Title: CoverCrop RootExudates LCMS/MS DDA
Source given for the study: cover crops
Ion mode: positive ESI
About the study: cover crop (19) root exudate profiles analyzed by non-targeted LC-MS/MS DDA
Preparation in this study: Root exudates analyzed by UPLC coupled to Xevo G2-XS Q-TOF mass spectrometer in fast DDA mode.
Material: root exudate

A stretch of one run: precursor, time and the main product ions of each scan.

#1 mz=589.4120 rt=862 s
<pre>
237.169  100
277.940  43
363.195  34
379.314  30
463.237  31
548.421  33
551.353  34
</pre>

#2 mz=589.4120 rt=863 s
<pre>
186.979  100
200.917  55
334.212  75
408.189  43
415.146  45
431.723  64
536.340  48
587.790  41
</pre>

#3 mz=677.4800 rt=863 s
<pre>
74.096  37
359.189  37
383.305  100
435.274  80
510.462  39
541.426  41
</pre>

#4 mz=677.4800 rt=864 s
<pre>
179.171  35
283.273  89
320.172  33
363.155  32
422.003  33
530.389  37
531.454  63
613.372  37
623.369  70
630.509  44
636.433  100
636.489  33
664.687  32
</pre>

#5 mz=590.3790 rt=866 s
<pre>
89.031  41
105.067  57
175.032  49
273.249  53
333.161  43
403.163  100
414.382  37
508.475  57
509.976  39
528.507  57
549.042  41
563.355  43
572.174  37
</pre>

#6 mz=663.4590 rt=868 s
<pre>
311.176  5
327.227  4
358.179  12
371.174  6
530.224  5
575.334  8
604.479  5
607.382  13
607.450  5
608.390  5
622.370  5
622.479  4
663.458  100
</pre>

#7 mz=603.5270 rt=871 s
<pre>
139.044  61
203.097  64
219.971  73
224.132  61
238.219  100
256.081  55
302.243  61
316.000  61
387.093  58
509.451  55
520.993  88
541.306  55
558.396  58
562.436  76
594.849  73
</pre>

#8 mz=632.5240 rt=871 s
<pre>
117.088  58
298.157  58
347.070  100
349.232  64
563.392  81
615.433  77
</pre>

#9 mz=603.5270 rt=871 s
<pre>
293.135  100
321.243  70
344.319  87
387.150  70
529.273  73
566.355  60
</pre>

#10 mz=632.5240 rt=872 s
<pre>
269.244  57
361.408  100
411.805  57
440.051  77
489.332  51
549.464  57
592.473  54
616.475  51
</pre>

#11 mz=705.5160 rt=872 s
<pre>
127.109  6
197.077  7
343.904  9
369.374  6
394.251  6
402.248  6
459.173  6
498.546  6
505.345  10
534.331  6
580.184  8
647.347  7
648.519  6
654.185  7
664.471  15
672.444  7
677.400  6
679.425  6
687.122  6
705.524  100
</pre>

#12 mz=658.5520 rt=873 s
<pre>
89.059  44
89.069  68
133.089  48
404.144  67
441.257  35
459.281  100
499.487  39
574.339  33
574.432  39
623.523  37
</pre>

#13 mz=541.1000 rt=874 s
<pre>
89.070  100
133.081  71
145.100  62
205.198  71
206.885  71
283.051  59
301.180  59
331.975  59
515.817  74
</pre>

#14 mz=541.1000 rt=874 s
<pre>
90.061  42
133.095  100
134.086  48
150.062  73
214.048  54
239.150  38
264.168  92
283.046  38
287.046  38
291.185  46
303.084  56
303.133  50
333.186  46
371.221  42
441.437  48
444.370  40
499.460  40
531.963  54
</pre>

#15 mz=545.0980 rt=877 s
<pre>
89.058  40
183.001  100
259.169  54
262.254  42
350.353  54
419.372  40
427.077  46
429.362  36
461.381  88
473.370  36
499.298  54
505.134  60
</pre>

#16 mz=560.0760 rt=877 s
<pre>
117.075  100
146.961  33
230.882  40
245.084  62
357.152  31
397.940  36
428.381  31
464.379  48
519.425  48
520.258  34
</pre>

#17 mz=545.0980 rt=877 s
<pre>
187.070  83
205.028  100
231.102  92
388.929  56
428.497  83
482.971  67
499.370  50
527.516  75
</pre>

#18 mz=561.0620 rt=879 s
<pre>
151.089  73
157.020  81
243.166  100
253.051  77
283.262  85
319.268  81
323.310  73
371.163  69
374.208  73
387.184  92
439.812  77
478.970  73
526.412  73
</pre>

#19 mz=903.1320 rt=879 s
<pre>
97.066  5
263.100  8
291.217  6
300.053  5
332.004  10
421.003  5
441.300  16
463.374  7
543.509  6
601.476  5
607.321  5
647.493  7
653.942  13
693.430  6
799.862  6
862.965  8
903.132  100
</pre>

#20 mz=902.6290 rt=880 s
<pre>
369.898  12
623.448  19
692.507  17
844.561  12
861.425  15
902.641  100
</pre>

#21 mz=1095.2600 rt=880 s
<pre>
287.117  40
536.044  35
729.512  38
971.174  100
</pre>

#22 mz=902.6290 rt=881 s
<pre>
550.390  19
573.231  20
789.798  20
902.634  100
</pre>

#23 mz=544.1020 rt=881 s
<pre>
127.075  100
181.091  62
259.090  56
339.304  91
459.270  53
496.329  53
503.188  56
</pre>

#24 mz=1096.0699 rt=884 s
<pre>
389.458  2
559.518  100
560.517  30
</pre>

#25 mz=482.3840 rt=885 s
<pre>
133.084  27
133.092  6
149.095  7
184.144  6
189.016  5
249.155  6
281.154  7
283.176  9
315.156  9
322.104  10
376.148  14
376.165  5
441.300  100
442.300  34
</pre>

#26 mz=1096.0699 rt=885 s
<pre>
424.064  4
559.515  100
559.539  26
560.497  7
560.524  30
</pre>

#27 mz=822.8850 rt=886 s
<pre>
108.079  28
227.201  30
236.966  26
243.091  46
255.227  30
283.259  29
340.279  100
463.331  26
465.128  28
472.047  48
511.488  43
575.871  29
669.450  30
797.534  28
822.879  30
</pre>

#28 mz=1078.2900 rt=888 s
<pre>
225.065  53
356.071  53
372.104  88
375.108  100
408.388  82
510.102  68
522.265  59
601.369  53
621.949  91
638.876  56
726.610  94
766.804  79
885.202  91
1034.927  85
1037.254  65
1038.087  59
</pre>

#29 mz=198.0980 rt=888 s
<pre>
65.034  7
83.090  5
91.053  100
118.003  8
138.059  6
156.079  7
179.087  11
181.116  14
</pre>

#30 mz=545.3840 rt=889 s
<pre>
103.042  58
107.961  53
258.997  50
260.935  100
290.950  55
309.247  68
383.135  55
386.080  55
500.248  58
517.283  53
531.157  47
</pre>

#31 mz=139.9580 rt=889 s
<pre>
58.031  6
62.963  5
69.028  6
69.039  5
80.977  10
82.027  6
89.047  5
100.077  100
100.084  19
</pre>

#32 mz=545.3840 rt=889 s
<pre>
183.093  35
205.114  33
234.121  48
369.136  35
375.161  100
381.160  33
381.191  39
391.178  54
404.062  37
431.178  33
487.179  70
527.370  35
</pre>

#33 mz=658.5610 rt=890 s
<pre>
185.014  58
319.138  61
441.302  100
459.273  55
491.273  55
577.311  55
617.957  64
635.799  73
640.672  70
</pre>

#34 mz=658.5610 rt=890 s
<pre>
133.089  13
177.106  5
177.123  6
195.099  4
255.231  4
282.984  16
283.049  4
417.276  5
482.932  4
493.996  4
516.813  5
598.999  5
658.571  100
</pre>

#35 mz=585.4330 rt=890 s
<pre>
90.064  43
177.113  100
178.116  39
207.110  83
245.117  56
304.264  39
502.080  39
518.409  39
</pre>

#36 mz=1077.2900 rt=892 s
<pre>
372.100  86
374.097  45
375.084  41
445.131  84
653.119  41
908.497  100
1058.199  75
</pre>

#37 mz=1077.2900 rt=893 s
<pre>
208.916  20
323.178  21
372.090  21
429.092  25
602.461  22
811.461  20
1057.999  20
1077.281  100
</pre>

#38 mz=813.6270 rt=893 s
<pre>
197.081  6
221.121  9
372.334  5
443.405  6
474.363  7
518.904  5
523.454  5
639.441  9
643.766  7
695.516  12
739.072  11
767.570  5
771.519  6
813.619  100
</pre>

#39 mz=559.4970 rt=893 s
<pre>
184.107  100
205.085  67
209.079  63
319.228  93
516.184  100
518.978  60
519.247  97
</pre>

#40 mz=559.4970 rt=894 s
<pre>
225.829  83
248.163  100
254.169  83
342.032  100
469.285  79
</pre>

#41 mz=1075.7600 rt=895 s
<pre>
223.070  6
265.239  5
281.043  6
355.073  5
358.063  5
505.135  5
896.776  15
900.729  10
917.064  9
932.206  7
1049.746  6
1063.445  11
1075.745  100
</pre>

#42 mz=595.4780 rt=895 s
<pre>
189.014  20
240.154  20
299.253  49
303.151  22
328.354  38
340.197  39
360.900  21
421.014  20
444.918  30
475.346  20
537.334  20
578.287  100
</pre>

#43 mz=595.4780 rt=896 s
<pre>
89.065  85
97.106  100
281.041  58
282.048  67
360.913  67
465.044  73
513.182  64
559.462  55
</pre>

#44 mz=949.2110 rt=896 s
<pre>
355.074  6
372.105  10
422.235  6
615.136  6
619.641  12
644.016  7
741.882  7
864.431  11
867.920  6
868.402  6
935.267  29
949.204  100
</pre>

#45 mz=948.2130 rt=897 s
<pre>
567.070  3
666.865  15
672.298  3
742.574  4
860.905  7
903.604  3
907.001  5
938.470  4
948.201  100
</pre>

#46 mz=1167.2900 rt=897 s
<pre>
593.591  19
769.135  19
1167.274  100
</pre>

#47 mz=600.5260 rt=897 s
<pre>
89.053  53
89.059  67
133.102  100
239.099  61
259.098  56
303.064  50
321.253  53
371.219  64
415.260  81
474.255  50
480.658  58
484.046  56
</pre>

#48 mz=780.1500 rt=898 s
<pre>
165.082  5
209.190  5
459.107  6
697.476  7
707.509  10
780.160  100
</pre>

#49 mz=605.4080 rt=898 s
<pre>
195.130  15
211.028  5
322.700  5
327.147  5
495.262  5
565.447  5
605.413  100
</pre>

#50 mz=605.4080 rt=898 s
<pre>
133.087  41
161.019  37
239.052  41
267.044  37
410.201  39
438.218  100
560.280  59
564.467  57
</pre>

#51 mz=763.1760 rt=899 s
<pre>
221.086  3
222.086  2
223.089  5
224.097  2
225.061  2
281.053  4
282.055  7
283.061  2
284.036  1
284.050  5
345.023  4
356.071  4
358.085  8
359.063  4
371.104  2
373.104  2
375.109  3
412.686  2
420.017  2
431.075  2
431.088  2
458.115  2
478.686  3
606.989  2
722.424  2
737.040  2
745.299  2
763.180  100
</pre>
